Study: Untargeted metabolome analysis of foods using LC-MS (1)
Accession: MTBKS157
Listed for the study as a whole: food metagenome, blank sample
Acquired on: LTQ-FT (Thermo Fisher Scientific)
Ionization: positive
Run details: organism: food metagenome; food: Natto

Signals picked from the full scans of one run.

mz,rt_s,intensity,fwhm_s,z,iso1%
873.326,2385,2.7e5,24,1,45
775.422,2385,2.7e5,11,-,-
783.333,2386,4.8e5,19,1,42
342.239,2386,3.5e5,15,-,-
1063.525,2387,6.2e5,11,1,57
532.265,2387,6.0e5,12,2,51
362.208,2387,6.0e5,19,1,23
486.329,2387,2.2e5,11,-,-
619.346,2387,2.1e5,14,-,-
595.657,2389,3.4e5,14,3,87
701.363,2389,3.3e5,20,1,48
479.287,2389,2.9e5,22,-,-
394.613,2389,1.9e5,19,-,-
810.390,2390,6.4e5,26,1,36
476.251,2390,3.4e5,12,1,25
690.528,2390,2.8e5,6,-,-
700.359,2390,2.4e5,12,-,-
451.255,2392,5.0e5,11,1,27
606.351,2392,4.2e5,11,-,-
509.261,2392,3.1e5,15,-,-
424.955,2392,2.2e5,14,-,-
394.603,2392,2.1e5,12,-,-
592.318,2392,2.0e5,10,-,-
579.172,2393,7.8e5,15,1,26
360.213,2393,2.3e5,10,-,-
928.517,2393,2.1e5,30,-,-
792.858,2393,2.1e5,20,2,50
526.324,2394,2.7e5,7,-,-
552.434,2394,2.4e5,7,-,-
571.310,2396,2.7e5,19,-,-
677.399,2396,2.7e5,10,1,28
722.373,2396,2.3e5,15,-,-
1089.442,2396,2.1e5,19,1,57
599.341,2396,1.9e5,22,1,45
541.307,2397,4.2e5,10,2,46
644.363,2397,2.4e5,8,-,-
562.324,2397,2.1e5,14,-,-
595.382,2399,5.3e5,18,1,28
995.617,2399,4.1e5,11,1,51
406.182,2399,2.8e5,8,2,33
